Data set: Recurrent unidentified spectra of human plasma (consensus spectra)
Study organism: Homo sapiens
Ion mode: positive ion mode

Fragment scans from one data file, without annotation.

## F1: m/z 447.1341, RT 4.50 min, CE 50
m/z 56.965 32; 174.022 43; 175.026 2; 188.038 14; 192.033 72; 193.036 3; 206.049 27; 210.044 7; 215.049 52; 216.034 2; 216.053 3; 217.065 100; 218.049 2; 218.068 5; 224.059 3; 233.060 20; 235.075 39; 236.079 2; 243.044 16; 261.055 79; 262.058 5; 279.065 17

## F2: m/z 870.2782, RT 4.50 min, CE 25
m/z 130.063 9; 159.090 2; 188.069 2; 249.059 9; 287.034 3; 301.049 2; 331.024 12; 331.044 1; 332.031 2; 333.039 100; 334.042 5; 372.102 27; 373.105 2; 388.073 8; 389.079 3; 418.108 6; 462.096 9; 463.105 37; 464.108 4; 485.089 2; 508.077 1; 603.599 1

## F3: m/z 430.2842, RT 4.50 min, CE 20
m/z 154.086 4; 171.113 5; 172.097 13; 173.100 1; 196.145 5; 214.155 11; 215.139 3; 215.158 1; 232.166 2; 305.218 8; 306.221 1; 314.705 1; 336.226 11; 336.728 3; 342.203 1; 344.739 1; 399.758 11; 400.259 4; 421.279 20; 421.780 8; 422.280 2; 430.284 100

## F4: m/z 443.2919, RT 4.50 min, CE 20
m/z 154.086 2; 172.097 2; 197.128 2; 215.139 21; 216.143 1; 232.165 1; 288.192 1; 290.694 2; 306.202 8; 307.206 1; 336.226 3; 336.728 1; 385.244 2; 412.766 1; 434.286 1; 443.292 100

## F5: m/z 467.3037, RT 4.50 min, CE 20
m/z 135.113 1; 154.086 1; 171.113 1; 172.097 2; 215.139 1; 288.192 2; 342.202 3; 373.245 1; 373.745 1; 379.255 1; 384.752 1; 400.250 1; 400.751 1; 433.265 1; 436.776 1; 458.298 3; 458.798 1; 467.300 100

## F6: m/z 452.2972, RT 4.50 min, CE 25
m/z 154.086 31; 171.113 11; 172.097 30; 197.128 13; 214.155 5; 215.139 62; 216.143 5; 232.165 12; 306.203 13; 336.718 5; 358.239 19; 358.741 6; 366.752 4; 367.233 5; 385.245 31; 386.248 5; 421.771 13; 422.272 5; 428.286 9; 443.292 17; 443.792 8; 452.297 100

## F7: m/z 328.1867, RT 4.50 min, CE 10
m/z 152.071 5; 328.187 100

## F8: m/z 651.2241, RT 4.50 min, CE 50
m/z 56.964 6; 130.064 2; 146.059 2; 174.022 10; 188.038 3; 188.070 2; 192.033 18; 206.048 7; 210.043 2; 215.049 12; 217.064 50; 218.068 2; 233.059 6; 235.075 26; 243.044 12; 261.054 100; 262.057 5; 279.065 34; 280.068 1

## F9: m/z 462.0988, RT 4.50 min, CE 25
m/z 117.057 13; 130.065 12; 132.081 5; 214.019 4; 215.027 13; 233.037 16; 277.027 100; 278.032 4; 315.006 5; 317.022 6; 332.033 27; 333.040 45; 334.047 20; 341.074 6; 388.075 10; 400.074 6; 402.090 25; 417.101 7; 418.085 17; 428.069 8; 445.096 6; 446.080 46

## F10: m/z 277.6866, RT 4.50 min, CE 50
m/z 55.054 3; 82.065 13; 83.049 3; 84.960 4; 87.092 3; 99.068 11; 109.076 3; 110.060 10; 110.096 12; 112.087 4; 126.091 10; 136.076 5; 144.981 4; 153.102 30; 154.086 100; 155.090 7; 171.113 10; 196.144 18; 197.128 30; 198.132 3; 239.187 9; 240.171 3

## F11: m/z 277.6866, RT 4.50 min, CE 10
m/z 154.086 1; 171.113 3; 172.097 2; 184.121 1; 205.150 7; 206.143 2; 213.969 1; 214.155 100; 215.158 2; 236.023 3; 236.938 2; 269.172 27

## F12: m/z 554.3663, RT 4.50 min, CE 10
m/z 553.855 1; 554.366 100

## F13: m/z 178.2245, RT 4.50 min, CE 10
m/z 72.961 10; 89.060 8; 90.972 36; 114.972 10; 131.974 10; 132.081 11; 132.969 9; 133.065 7; 137.060 14; 137.987 17; 149.985 9; 150.055 8; 150.091 8; 150.980 9; 155.975 100; 156.068 7; 158.036 8; 159.969 23; 160.076 13; 160.964 19; 172.952 14; 173.012 13

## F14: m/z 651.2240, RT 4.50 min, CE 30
m/z 130.064 1; 188.070 5; 217.064 1; 243.044 10; 261.054 100; 262.058 5; 279.065 36; 280.068 1; 316.060 22; 334.070 3; 386.117 4; 402.112 27; 403.116 3; 430.107 32; 431.112 2; 446.121 2; 447.134 55; 448.137 2

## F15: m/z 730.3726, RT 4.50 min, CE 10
m/z 205.097 1; 227.080 1; 249.061 1; 730.372 100

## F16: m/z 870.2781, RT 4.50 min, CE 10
m/z 130.061 1; 205.093 2; 227.075 3; 249.057 6; 418.105 3; 460.080 1; 461.085 3; 462.096 14; 463.104 4; 664.171 2; 665.174 7; 666.186 100; 667.189 11

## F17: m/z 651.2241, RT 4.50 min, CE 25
m/z 188.070 3; 205.097 1; 243.044 3; 261.054 27; 262.057 1; 279.065 10; 316.060 12; 334.071 1; 386.117 1; 402.112 12; 403.115 1; 430.107 26; 431.112 2; 446.122 2; 447.134 100; 448.139 10

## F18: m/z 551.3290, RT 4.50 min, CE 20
m/z 154.086 1; 197.128 1; 215.139 32; 216.143 2; 246.133 7; 306.202 41; 307.206 3; 337.197 28; 338.200 2; 533.319 1; 551.329 100

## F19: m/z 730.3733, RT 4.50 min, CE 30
m/z 70.065 6; 112.087 2; 158.093 2; 175.119 36; 184.074 2; 187.144 2; 188.071 2; 199.108 2; 227.103 6; 244.129 3; 249.061 2; 287.135 2; 314.147 2; 330.167 2; 341.182 2; 383.204 4; 384.188 17; 401.214 100; 402.217 10; 499.215 3; 686.347 2; 730.373 20

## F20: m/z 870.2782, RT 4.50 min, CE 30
m/z 117.053 3; 117.984 4; 130.061 13; 188.067 3; 214.015 5; 227.076 3; 249.058 27; 250.061 3; 287.032 4; 331.022 3; 333.038 100; 334.041 5; 370.085 3; 372.101 24; 388.072 9; 389.079 3; 446.077 2; 461.087 3; 462.092 3; 463.104 29; 464.107 3; 603.096 3

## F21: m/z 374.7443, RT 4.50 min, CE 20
m/z 62.060 4; 102.091 6; 120.102 4; 154.086 44; 171.113 6; 172.097 100; 173.100 8; 197.128 4; 214.155 4; 215.139 5; 245.150 4; 281.188 63; 281.689 11; 284.179 7; 289.199 5; 306.191 6; 344.218 19; 344.720 6; 365.739 76; 366.241 25; 366.742 6; 374.744 46

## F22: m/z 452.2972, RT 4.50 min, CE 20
m/z 154.086 2; 171.113 1; 172.097 4; 197.129 1; 215.139 13; 216.143 1; 232.165 2; 306.202 3; 336.718 1; 342.202 1; 358.239 2; 358.741 1; 366.753 1; 385.245 7; 386.247 1; 421.771 3; 422.273 1; 428.286 2; 443.292 5; 443.792 3; 444.289 1; 452.297 100

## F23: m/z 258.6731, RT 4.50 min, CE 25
m/z 110.071 1; 142.938 1; 153.102 1; 154.086 6; 171.113 2; 172.097 2; 186.136 100; 194.925 1; 197.128 2; 207.876 1; 217.903 2; 234.951 3; 235.914 1

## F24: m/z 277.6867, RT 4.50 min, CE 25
m/z 134.060 4; 144.981 7; 153.102 15; 154.086 100; 155.089 7; 162.991 6; 171.113 45; 172.097 14; 184.121 36; 196.145 17; 197.128 16; 205.150 35; 206.143 80; 213.922 3; 214.155 56; 236.023 4; 239.187 14; 253.880 6; 256.213 5; 257.197 25; 260.168 7; 269.173 29

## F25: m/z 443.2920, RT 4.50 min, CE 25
m/z 154.086 24; 171.113 2; 172.097 11; 197.128 14; 214.155 3; 215.139 100; 216.143 8; 232.165 2; 288.192 3; 290.694 25; 291.196 6; 306.202 36; 307.205 4; 336.226 11; 336.727 3; 349.234 3; 357.748 2; 367.234 2; 385.245 5; 412.766 3; 434.286 3; 443.292 88

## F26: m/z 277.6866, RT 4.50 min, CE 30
m/z 110.096 2; 134.060 3; 144.981 5; 153.102 15; 154.086 100; 155.090 6; 162.992 3; 171.113 25; 172.097 7; 175.115 2; 184.121 21; 196.145 17; 197.128 22; 205.150 12; 206.143 29; 213.171 2; 214.155 9; 239.187 19; 240.171 3; 256.213 4; 257.197 20; 269.173 3

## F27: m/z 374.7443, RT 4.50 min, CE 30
m/z 102.091 11; 120.102 10; 154.086 100; 155.089 7; 171.113 10; 172.097 93; 173.100 7; 184.121 6; 190.121 4; 196.144 7; 197.128 16; 214.155 8; 215.139 7; 226.155 10; 245.149 7; 270.181 6; 281.188 29; 281.689 6; 287.208 4; 288.192 4; 365.738 4; 367.233 4

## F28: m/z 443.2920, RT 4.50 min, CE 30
m/z 110.096 3; 118.086 3; 154.086 56; 155.090 4; 171.113 4; 172.097 16; 197.128 29; 198.132 3; 214.155 8; 215.139 100; 216.143 9; 245.150 2; 288.192 4; 290.694 37; 291.196 11; 306.202 27; 307.205 3; 336.226 7; 367.233 4; 385.244 4; 427.303 2; 443.292 16

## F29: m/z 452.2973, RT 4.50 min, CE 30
m/z 154.086 100; 155.089 7; 171.113 24; 172.097 56; 196.145 8; 197.128 36; 214.155 14; 215.139 95; 216.143 8; 232.165 17; 273.186 7; 288.192 9; 305.218 6; 306.203 17; 358.239 26; 358.741 9; 367.233 11; 385.244 34; 421.771 7; 428.286 13; 443.292 7; 452.297 17

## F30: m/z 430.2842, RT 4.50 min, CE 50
m/z 82.065 2; 110.060 3; 110.096 6; 118.086 6; 126.091 4; 136.076 2; 144.102 3; 153.102 12; 154.086 100; 155.089 7; 171.113 14; 172.097 9; 184.120 4; 196.145 36; 197.128 20; 197.148 3; 198.132 2; 214.155 7; 215.139 3; 245.149 2; 366.250 2; 367.233 3

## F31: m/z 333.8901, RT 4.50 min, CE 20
m/z 154.086 31; 171.113 5; 172.097 48; 173.100 3; 184.121 6; 189.124 5; 193.126 3; 197.128 7; 214.155 6; 215.139 23; 232.165 4; 269.173 7; 271.185 13; 278.178 25; 285.866 6; 290.694 5; 299.700 30; 300.201 9; 313.874 7; 327.886 18; 328.217 15; 333.890 100

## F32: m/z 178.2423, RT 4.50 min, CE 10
m/z 72.961 32; 90.971 32; 116.974 11; 119.085 13; 132.081 64; 132.969 48; 134.961 6; 136.076 13; 137.059 6; 137.964 8; 148.112 13; 150.055 18; 150.091 19; 150.980 7; 155.975 44; 156.068 6; 157.052 26; 159.969 51; 160.076 19; 160.964 100; 161.060 18; 161.133 5

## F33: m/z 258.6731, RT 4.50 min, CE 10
m/z 142.938 3; 186.136 100; 187.126 2; 187.139 2; 216.951 2; 217.903 5; 217.941 2; 234.951 3; 235.913 3; 235.951 3; 241.119 2; 250.169 8

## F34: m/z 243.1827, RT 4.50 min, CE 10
m/z 102.091 2; 118.086 1; 123.117 1; 154.086 1; 201.956 3; 202.896 1; 202.997 1; 219.967 4; 220.906 2; 225.912 1; 225.969 1; 243.183 100

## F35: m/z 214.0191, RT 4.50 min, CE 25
m/z 55.935 2; 84.961 2; 100.956 1; 102.972 3; 130.065 4; 131.073 34; 132.076 2; 141.057 1; 156.068 1; 158.084 9; 187.008 2; 188.016 3; 191.003 1; 203.003 2; 205.019 100; 206.011 3; 206.021 5; 214.019 16

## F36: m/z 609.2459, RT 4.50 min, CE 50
m/z 130.063 35; 157.074 53; 203.079 35; 269.105 33; 271.122 22; 296.116 23; 384.148 27; 395.140 29; 396.148 48; 397.155 31; 398.164 48; 399.169 22; 400.179 29; 408.148 33; 409.155 55; 410.164 100; 411.171 39; 412.179 35; 420.148 34; 421.156 42; 422.164 59; 466.154 27

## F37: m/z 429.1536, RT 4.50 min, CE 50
m/z 56.964 47; 81.069 26; 130.064 44; 146.059 14; 157.075 25; 174.022 29; 192.033 100; 206.048 42; 210.043 21; 215.049 49; 217.064 81; 233.059 35; 235.075 56; 245.038 12; 261.054 62; 279.065 19; 358.134 13; 384.150 35; 385.155 13; 386.128 14; 400.143 14; 401.177 13

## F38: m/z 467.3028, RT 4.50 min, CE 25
m/z 135.113 12; 154.086 20; 171.113 36; 172.097 32; 189.123 4; 197.128 9; 215.139 29; 262.176 10; 288.192 7; 306.203 10; 309.713 11; 331.234 15; 336.719 5; 373.245 15; 373.746 6; 382.250 5; 394.765 15; 400.250 10; 422.297 20; 458.298 9; 458.792 7; 467.302 100

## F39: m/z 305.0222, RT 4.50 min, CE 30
m/z 74.024 11; 90.948 7; 130.065 32; 132.081 23; 144.081 51; 146.060 7; 159.092 8; 174.000 9; 188.016 100; 200.016 10; 204.010 5; 215.027 45; 216.011 8; 218.026 9; 231.022 15; 233.037 19; 244.005 12; 258.111 29; 260.001 9; 260.127 7; 277.027 15; 277.097 8

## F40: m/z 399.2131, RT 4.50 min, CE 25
m/z 89.060 1; 130.065 6; 146.060 2; 169.076 2; 188.071 100; 189.074 8; 195.123 4; 205.097 44; 206.101 3; 214.019 2; 224.001 2; 231.021 3; 258.009 1; 259.016 2; 265.004 3; 288.944 1; 327.058 2; 329.073 2; 343.955 2; 345.069 2; 356.085 3; 372.079 2

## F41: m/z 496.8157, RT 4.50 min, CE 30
m/z 104.107 13; 154.086 50; 171.113 9; 172.097 100; 173.100 6; 184.073 23; 197.128 17; 215.139 16; 245.150 6; 263.160 22; 288.192 6; 300.835 10; 318.846 7; 342.202 41; 343.206 6; 365.739 13; 398.804 6; 411.271 5; 414.267 4; 415.256 8; 433.266 6; 496.815 24

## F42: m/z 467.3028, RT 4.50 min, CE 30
m/z 118.086 22; 135.113 34; 154.086 99; 166.107 15; 171.113 29; 172.097 64; 189.123 8; 197.128 17; 215.139 20; 251.173 11; 288.192 15; 309.712 10; 342.202 100; 343.205 15; 367.234 32; 373.244 11; 384.752 9; 400.250 37; 400.751 16; 433.266 29; 458.297 24; 467.300 98

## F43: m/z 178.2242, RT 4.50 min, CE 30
m/z 55.935 100; 56.935 11; 56.965 34; 60.958 12; 72.961 20; 80.049 33; 90.948 17; 90.972 57; 98.060 11; 105.070 11; 114.972 37; 118.065 14; 127.980 11; 131.974 45; 132.044 13; 132.081 38; 132.959 18; 132.970 11; 149.985 47; 150.055 19; 150.980 13; 169.065 16

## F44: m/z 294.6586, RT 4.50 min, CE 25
m/z 70.029 100; 74.024 14; 84.045 9; 86.097 31; 87.055 19; 99.055 14; 100.039 12; 101.071 11; 115.050 14; 127.050 27; 129.066 9; 132.102 9; 145.061 54; 155.045 10; 173.056 27; 211.119 10; 246.156 16; 271.060 19; 271.176 14; 277.216 20; 288.203 26; 289.070 22

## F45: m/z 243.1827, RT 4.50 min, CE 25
m/z 62.060 14; 81.070 8; 95.085 5; 100.076 4; 102.091 100; 118.086 9; 123.117 38; 126.055 4; 145.966 7; 154.086 28; 171.113 7; 172.097 7; 179.981 5; 184.121 15; 191.971 5; 192.911 4; 197.129 18; 201.956 9; 202.896 14; 219.967 14; 220.906 19; 243.184 28

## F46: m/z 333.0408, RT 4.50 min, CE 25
m/z 100.956 1; 117.057 100; 118.061 5; 130.065 3; 132.081 13; 146.961 1; 157.977 1; 159.092 2; 171.068 3; 201.967 4; 205.019 1; 214.019 42; 215.023 2; 216.035 5; 217.019 2; 230.014 2; 232.029 7; 243.045 5; 244.029 1; 260.024 5; 277.027 3; 333.041 2

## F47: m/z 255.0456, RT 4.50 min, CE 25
m/z 130.065 3; 131.073 8; 158.084 5; 187.008 2; 201.008 7; 203.023 17; 205.018 89; 206.011 2; 206.022 6; 212.024 2; 214.019 100; 215.003 5; 215.023 8; 218.014 2; 218.998 8; 226.894 2; 230.014 4; 231.021 3; 232.007 3; 232.029 16; 233.022 2; 246.008 3

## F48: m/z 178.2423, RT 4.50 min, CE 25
m/z 55.934 24; 72.961 40; 80.049 16; 90.972 28; 91.054 14; 95.085 14; 105.070 21; 113.964 17; 116.975 49; 122.060 15; 127.980 15; 131.974 33; 132.044 16; 132.081 67; 132.969 100; 134.961 21; 136.076 24; 150.055 28; 150.066 27; 150.091 29; 150.980 17; 160.076 20

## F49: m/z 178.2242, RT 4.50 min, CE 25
m/z 55.934 27; 60.957 19; 72.960 18; 90.971 51; 114.971 30; 115.977 15; 118.065 15; 122.060 16; 130.065 22; 131.974 48; 132.044 35; 132.064 22; 132.081 100; 134.961 14; 149.985 35; 150.055 66; 152.062 16; 160.075 27; 161.079 19; 165.057 22; 169.065 53; 172.952 18

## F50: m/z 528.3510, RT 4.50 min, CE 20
m/z 154.086 1; 171.113 1; 172.096 1; 215.139 2; 298.176 1; 341.218 1; 358.245 2; 510.340 2; 511.323 4; 528.351 100

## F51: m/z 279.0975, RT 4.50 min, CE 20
m/z 89.047 29; 119.060 93; 120.044 49; 120.068 90; 130.065 32; 132.044 13; 133.052 11; 146.060 78; 147.055 46; 147.068 26; 148.063 73; 149.023 100; 157.076 19; 158.060 26; 175.087 28; 177.066 26; 202.074 14; 203.082 23; 220.084 59; 233.070 14; 251.081 18; 261.054 19

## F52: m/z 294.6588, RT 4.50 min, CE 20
m/z 70.029 100; 74.024 9; 84.045 7; 86.097 26; 87.056 17; 99.055 9; 100.039 11; 115.050 18; 117.066 6; 127.050 30; 132.102 16; 145.061 66; 155.045 12; 173.056 47; 184.072 15; 212.067 8; 237.145 10; 246.156 8; 271.060 20; 277.216 29; 288.203 28; 289.071 27

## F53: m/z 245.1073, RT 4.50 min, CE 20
m/z 84.960 1; 114.066 2; 188.070 4; 213.091 1; 214.081 1; 215.089 1; 218.068 1; 218.096 2; 224.094 1; 227.081 1; 243.092 1; 245.107 100

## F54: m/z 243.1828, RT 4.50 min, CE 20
m/z 62.060 10; 81.070 4; 86.096 2; 95.086 3; 102.091 57; 103.095 3; 118.086 8; 123.117 24; 124.120 3; 145.966 3; 154.086 17; 171.113 4; 172.097 7; 179.981 4; 184.120 11; 197.128 11; 201.865 2; 201.956 15; 202.896 14; 219.967 21; 220.906 18; 243.183 100

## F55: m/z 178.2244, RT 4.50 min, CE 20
m/z 72.961 37; 80.049 18; 90.971 100; 114.971 34; 118.065 19; 122.060 24; 127.980 20; 131.974 36; 132.044 25; 132.064 20; 132.081 87; 132.969 20; 134.961 20; 136.076 19; 137.060 22; 149.985 20; 150.055 54; 150.091 28; 155.975 38; 160.076 45; 161.079 18; 169.065 17

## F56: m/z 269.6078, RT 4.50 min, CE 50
m/z 56.964 23; 74.023 12; 84.959 16; 117.057 8; 129.057 11; 130.065 29; 132.044 31; 173.012 7; 180.074 11; 186.073 14; 192.074 8; 193.080 16; 194.070 10; 201.091 15; 241.089 42; 242.096 78; 243.089 19; 244.099 6; 255.092 20; 256.099 10; 267.092 25; 268.099 100

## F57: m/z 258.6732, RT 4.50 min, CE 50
m/z 55.054 14; 56.965 20; 58.065 45; 82.065 18; 84.960 17; 88.076 11; 91.054 12; 93.057 12; 99.068 29; 100.076 10; 102.091 39; 105.070 12; 106.065 52; 110.060 11; 110.096 16; 126.091 12; 153.102 27; 154.086 100; 186.136 18; 197.128 32; 218.186 17; 234.952 18

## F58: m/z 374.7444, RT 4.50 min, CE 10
m/z 172.097 2; 281.188 1; 344.218 2; 365.739 8; 366.241 3; 366.742 1; 374.744 100

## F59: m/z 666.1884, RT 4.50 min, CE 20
m/z 130.064 6; 188.070 3; 205.096 2; 287.034 4; 301.050 2; 331.024 11; 332.031 3; 333.040 100; 334.043 6; 372.103 23; 373.105 2; 388.074 7; 389.081 4; 418.108 5; 461.088 2; 462.095 5; 463.106 34; 464.108 3

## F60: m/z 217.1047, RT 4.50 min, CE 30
m/z 56.965 2; 70.065 1; 72.081 1; 84.044 1; 84.081 1; 84.960 1; 91.054 1; 102.055 1; 114.971 1; 126.091 2; 130.065 1; 143.073 1; 144.081 1; 145.076 2; 149.012 1; 171.055 2; 173.071 1; 198.112 2; 200.128 2; 206.049 1; 215.049 1; 217.105 100

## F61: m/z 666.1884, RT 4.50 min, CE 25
m/z 117.056 3; 130.064 8; 188.070 4; 205.096 1; 214.018 3; 258.008 2; 287.034 3; 301.050 1; 331.024 4; 332.031 3; 333.040 100; 334.043 7; 372.103 21; 373.105 2; 388.074 8; 389.080 3; 446.079 2; 463.106 26; 464.108 3

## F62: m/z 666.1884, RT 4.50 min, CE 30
m/z 117.056 17; 130.064 11; 188.070 4; 214.018 14; 232.028 2; 249.060 2; 258.008 3; 260.023 5; 277.026 6; 287.034 3; 289.050 4; 332.031 4; 333.040 100; 334.043 8; 372.103 17; 373.106 2; 388.074 10; 389.080 3; 402.089 2; 446.079 6; 463.106 20; 464.108 2

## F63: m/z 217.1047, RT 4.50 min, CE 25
m/z 84.045 1; 102.055 1; 126.091 1; 130.065 1; 144.081 1; 145.076 2; 147.055 1; 171.055 1; 173.071 1; 198.112 1; 200.128 1; 217.105 100
